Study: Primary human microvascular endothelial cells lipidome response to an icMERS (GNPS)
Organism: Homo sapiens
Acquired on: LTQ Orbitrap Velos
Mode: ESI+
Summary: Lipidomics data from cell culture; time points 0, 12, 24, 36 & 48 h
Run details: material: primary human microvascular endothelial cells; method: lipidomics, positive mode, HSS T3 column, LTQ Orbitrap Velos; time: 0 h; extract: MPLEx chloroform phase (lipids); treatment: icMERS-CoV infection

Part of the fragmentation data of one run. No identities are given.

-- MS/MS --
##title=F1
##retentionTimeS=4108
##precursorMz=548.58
MZ           Int. (%)
123.1072     6
151.1947     12
193.2390     7
265.2554     51
280.3080     17
307.7563     7
308.3757     44
350.4318     17
352.3046     6
380.3841     7
422.4159     10
436.5003     7
464.4789     9
475.4411     11
478.5696     9
492.6759     8
520.6349     13
529.6077     9
530.5872     100
531.5316     99

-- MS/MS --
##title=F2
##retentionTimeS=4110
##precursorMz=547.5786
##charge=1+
MZ           Int. (%)
123.0970     8
151.1828     19
153.1850     3
165.1459     7
193.2083     16
211.2287     4
265.2513     13
281.2959     5
295.3143     8
307.3027     5
365.4106     9
379.4402     10
393.4187     12
407.5024     10
435.5257     7
449.5200     9
463.5357     13
473.5517     6
474.4872     31
491.5600     6
518.7264     4
520.6807     6
529.6216     100
530.6036     34

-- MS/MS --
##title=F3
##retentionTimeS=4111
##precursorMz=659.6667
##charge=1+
MZ           Int. (%)
225.1964     4
239.1745     4
253.1794     5
267.3263     5
281.2767     6
295.2808     6
309.2946     7
323.2917     7
337.3593     6
351.3732     8
365.3402     8
379.4038     6
393.3725     7
407.3733     8
421.3684     7
435.5066     6
449.4806     7
463.4890     7
477.4704     7
491.5900     7
505.4964     5
519.5145     6
533.6625     6
543.6279     4
547.5649     4
561.5938     5
571.6434     4
575.5862     7
585.6566     4
589.6392     4
601.6404     7
603.6064     7
613.6638     6
623.6970     12
641.6976     100
642.6696     5

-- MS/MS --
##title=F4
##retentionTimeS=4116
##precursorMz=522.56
MZ           Int. (%)
504.5793     100

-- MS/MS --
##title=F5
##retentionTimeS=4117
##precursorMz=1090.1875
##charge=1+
MZ           Int. (%)
119.0892     5
182.0820     6
194.0496     5
198.7885     5
202.0935     7
282.3144     9
296.3310     27
361.1772     6
389.8209     7
510.3901     5
538.5898     100
552.6061     96
656.6235     7
684.4164     5
795.9824     5
848.1439     5
888.8611     5
977.2875     7
1050.9471    7

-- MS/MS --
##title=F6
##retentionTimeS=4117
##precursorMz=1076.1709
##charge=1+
MZ           Int. (%)
131.8297     3
296.3296     8
381.2307     3
406.8543     3
440.7184     3
524.5740     100
525.5771     25
535.4487     3
552.6065     97
553.6094     27
559.1872     3
809.4277     3

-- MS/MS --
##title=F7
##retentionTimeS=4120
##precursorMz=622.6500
MZ           Int. (%)
95.0851      1
97.1006      1
109.1007     1
123.1164     1
267.2674     100
282.3146     2
295.2987     4
300.3254     5
323.3300     83
338.3758     1
356.3877     6
593.6421     2
594.6465     1
603.6245     2
604.6368     7

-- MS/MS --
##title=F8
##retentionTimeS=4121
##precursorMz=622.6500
MZ           Int. (%)
267.2848     88
268.2130     1
295.3382     5
300.3242     13
323.3509     100
324.3694     2
328.3438     1
338.2981     2
354.3810     2
356.4301     20
569.6584     1
576.7613     2
586.8018     2
587.6978     6
593.7111     4
594.7339     3
603.7601     4
604.7092     33
605.6524     9

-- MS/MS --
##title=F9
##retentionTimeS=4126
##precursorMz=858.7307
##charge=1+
MZ           Int. (%)
184.0848     100
185.0711     2
474.3142     1
539.5648     1
620.6567     2
673.7357     3
675.8546     1
717.7790     49
798.8232     1
823.0047     1
839.8947     3
840.9056     8
841.7208     1

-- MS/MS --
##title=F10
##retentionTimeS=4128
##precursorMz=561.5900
MZ           Int. (%)
123.0587     10
125.0962     4
137.1010     8
139.1399     4
151.1357     10
165.1533     14
179.2023     6
193.1841     9
207.2408     7
253.3130     5
267.2797     8
281.3520     6
295.2873     10
306.3338     4
323.3702     10
337.3835     14
339.3961     26
351.3443     11
354.4032     5
355.3773     9
365.4099     11
393.4171     17
407.4100     13
417.5060     5
421.5062     17
435.5021     14
449.4649     11
459.5565     4
463.4887     14
477.5822     14
491.5513     15
505.5698     16
514.5685     5
525.5792     4
543.5707     100
544.4896     4

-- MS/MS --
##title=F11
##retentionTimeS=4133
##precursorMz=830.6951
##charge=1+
MZ           Int. (%)
184.0247     100
592.4463     2
645.7325     4
689.7961     14
770.8530     1
794.9144     2
811.8207     3
812.8583     14
813.7887     2

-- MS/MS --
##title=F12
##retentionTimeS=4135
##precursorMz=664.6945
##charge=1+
MZ           Int. (%)
167.0876     3
191.1738     2
282.3072     2
322.2762     2
324.3502     2
340.4078     3
392.4135     1
507.4656     2
552.3896     3
571.6980     2
590.6749     4
604.6548     2
606.7423     1
607.5519     4
608.4445     26
611.6787     13
618.7017     1
628.8239     6
629.7043     100
630.7452     3
646.7081     25
647.6709     36

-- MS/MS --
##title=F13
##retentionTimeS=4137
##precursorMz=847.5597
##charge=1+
MZ           Int. (%)
184.0117     10
185.0652     1
221.2164     1
307.2626     1
319.3838     1
322.0599     14
333.3631     1
347.4182     2
361.4041     2
375.3867     1
377.3646     1
389.4540     1
473.5132     57
491.5234     100
492.5305     1
591.6335     2
660.7371     1
661.6358     2
662.7303     17
786.9606     3
787.8425     3
789.0077     1
791.5787     2
811.9532     1
812.9397     2
829.0151     11
830.0078     13
830.6685     11

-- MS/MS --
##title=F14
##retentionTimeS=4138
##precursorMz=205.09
MZ           Int. (%)
117.8885     65
121.0945     56
135.0800     100
147.1441     66
149.1316     85
150.9168     67
161.1887     66
163.9664     84

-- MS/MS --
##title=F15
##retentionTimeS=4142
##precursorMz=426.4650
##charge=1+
MZ           Int. (%)
100.1117     1
114.1272     1
128.1428     1
226.2527     1
254.2834     1
282.3151     1
296.3298     1
324.3626     2
338.3773     82
339.3847     6
340.3929     7
356.3879     62
382.4393     3
426.4656     100

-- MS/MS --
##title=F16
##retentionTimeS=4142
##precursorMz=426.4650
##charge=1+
MZ           Int. (%)
230.2184     1
268.3298     2
272.2847     1
324.3939     3
339.3757     92
340.3541     9
356.3905     100
382.4571     5

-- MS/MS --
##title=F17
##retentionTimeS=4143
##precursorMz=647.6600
MZ           Int. (%)
135.1688     3
137.0846     3
149.1607     8
151.1368     5
163.1632     6
165.1708     5
167.1776     3
177.1906     6
191.1435     9
193.2389     4
205.2026     5
219.2185     4
233.2488     6
261.3012     5
275.2398     5
289.3315     4
297.2926     6
303.3239     3
317.3495     3
335.3725     2
373.4030     57
391.4026     100
392.0825     3
395.4472     2
571.6153     4
573.7889     4
587.8544     4
589.7004     21
591.6389     5
597.7334     6
603.7131     3
605.7030     5
611.7475     36
615.7286     7
629.6924     85
630.6656     5

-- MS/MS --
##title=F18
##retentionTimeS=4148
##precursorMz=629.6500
MZ           Int. (%)
135.0176     2
149.1032     3
151.1227     3
163.1591     2
167.1704     9
177.2155     3
191.1845     11
193.0072     2
205.2498     2
219.1673     2
233.2663     4
265.1773     2
275.2485     2
321.3988     2
335.1848     2
341.3160     5
347.2969     2
349.4228     2
377.4529     3
419.4073     3
433.4911     2
475.4362     2
487.5259     2
503.6558     2
515.5114     2
517.5281     3
531.3354     2
545.7689     2
555.6789     2
559.6039     2
571.6917     9
572.7957     2
573.6939     3
585.6265     4
611.6726     100
612.7138     16

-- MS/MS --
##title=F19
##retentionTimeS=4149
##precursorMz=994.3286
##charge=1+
MZ           Int. (%)
108.0265     2
123.0330     2
145.8116     2
147.0651     14
149.0444     43
167.0553     6
191.9836     2
207.0318     22
209.0104     6
221.0838     100
225.0424     59
226.1252     2
239.0943     30
242.8019     2
270.7066     2
281.0502     41
285.0052     3
295.1025     15
299.0609     31
355.0697     10
369.1195     6
436.8299     2
460.1748     2
546.9783     2
583.7003     2
671.6055     2
693.9014     2

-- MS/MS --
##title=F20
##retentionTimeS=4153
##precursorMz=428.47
MZ           Int. (%)
100.1116     1
260.7105     1
325.3585     1
326.3666     1
338.3772     8
339.3808     33
340.3844     36
341.3932     5
342.4014     2
356.3888     3
356.8634     1
357.3912     24
358.3942     28
383.4425     1
384.4478     1
423.2532     1
428.4724     100

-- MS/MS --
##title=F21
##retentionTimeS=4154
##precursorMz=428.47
MZ           Int. (%)
283.4200     2
326.4972     2
338.4508     11
339.4532     55
340.4399     100
341.4103     39
342.4396     3
356.4798     5
357.4731     27
358.4902     39
384.5947     3
410.3717     1

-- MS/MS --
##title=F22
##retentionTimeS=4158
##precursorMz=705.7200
MZ           Int. (%)
184.0699     10
185.1766     1
341.3321     1
366.3747     2
393.3647     2
394.4496     1
435.4626     1
436.4853     2
437.4452     2
449.4601     1
509.4958     1
563.9344     2
565.1612     1
575.5234     1
630.1105     2
631.6523     2
645.9180     5
647.6917     2
648.8269     2
649.7882     2
659.7870     2
660.8889     1
661.8342     2
662.6481     1
663.6728     2
669.7905     10
670.7265     5
671.7689     2
673.0419     2
673.8196     3
674.7245     1
676.7932     1
677.7972     2
687.7452     100
688.7876     24
697.3738     1

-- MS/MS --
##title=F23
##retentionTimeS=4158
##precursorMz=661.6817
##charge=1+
MZ           Int. (%)
93.0693      6
95.0850      67
97.1006      51
99.0800      20
107.0852     21
109.1007     100
111.0798     19
111.1164     47
115.0746     8
121.1007     35
123.1165     94
125.0958     23
125.1320     25
127.1113     6
129.0905     21
135.1164     22
137.1321     54
139.1113     18
139.1480     8
149.1319     38
151.1478     32
153.1275     12
157.1216     15
163.1477     24
167.1431     7
171.1380     8
177.1631     11
179.1783     8
181.1584     9
191.1785     15
205.1944     9
338.3455     7
338.3701     6
361.1559     11
417.2190     15
643.6741     33

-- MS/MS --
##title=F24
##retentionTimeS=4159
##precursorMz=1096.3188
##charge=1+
MZ           Int. (%)
464.3812     11
468.4125     9
470.5151     13
486.3391     15
490.4520     8
492.3648     11
512.5559     19
537.5656     9
544.6870     8
552.7050     10
604.6101     11
605.6946     12
633.5666     41
735.0770     9
735.8315     8
773.6568     16
786.7229     10
842.1097     10
992.1985     9
996.2165     8
1007.9985    9
1009.1665    20
1022.3107    13
1034.2511    10
1036.1311    10
1037.0605    27
1038.1268    13
1039.1072    19
1050.2952    20
1051.2719    13
1060.1891    12
1061.1796    12
1076.1483    13
1078.2661    100
1079.1885    70
1084.4320    12

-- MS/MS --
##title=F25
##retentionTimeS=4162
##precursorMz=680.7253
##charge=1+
MZ           Int. (%)
165.1900     2
356.3840     21
590.7408     3
592.6332     2
593.6489     8
596.7965     3
604.5937     3
605.6788     10
617.7443     2
619.7236     2
622.7074     2
624.5587     8
625.6889     4
627.7472     13
644.6582     5
645.7114     47
648.7584     3
661.7622     5
662.7711     49
663.6929     100

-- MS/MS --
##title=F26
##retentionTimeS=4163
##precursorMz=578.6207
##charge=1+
MZ           Int. (%)
200.2019     10
559.7271     17
560.6570     100
561.6011     67

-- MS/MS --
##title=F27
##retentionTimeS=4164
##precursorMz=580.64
MZ           Int. (%)
268.2991     1
272.2948     1
282.3148     2
296.3304     2
300.2892     1
300.3251     12
324.3619     1
328.3560     1
356.3884     1
561.6151     1
562.6282     2
580.6354     100

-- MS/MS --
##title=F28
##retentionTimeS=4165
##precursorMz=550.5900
MZ           Int. (%)
266.2212     18
267.2711     19
300.3581     100
532.6147     94
533.5660     31

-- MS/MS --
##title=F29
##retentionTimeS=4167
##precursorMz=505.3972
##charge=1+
MZ           Int. (%)
97.1273      2
121.1558     2
123.1261     8
125.1164     4
127.1264     3
137.1209     11
151.1351     11
163.1534     2
165.1362     9
167.1422     3
193.1700     7
209.2069     3
211.1775     3
217.1732     2
236.2306     4
241.2476     2
253.2435     4
267.3304     7
291.2578     3
295.2700     3
303.3372     3
347.4128     4
361.3561     4
365.1825     4
393.3484     4
403.4057     9
407.4304     3
435.3762     3
447.3264     5
449.5078     5
463.2882     3
469.5055     3
477.5197     3
487.5205     100
488.4637     11
499.3642     2

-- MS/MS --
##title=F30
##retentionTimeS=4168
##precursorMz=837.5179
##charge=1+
MZ           Int. (%)
340.0123     16
349.4113     2
445.4935     58
463.5181     100
464.3778     1
652.5825     3
780.7443     5
781.8208     5
818.3246     1
819.1284     3
819.9745     9
820.5913     12
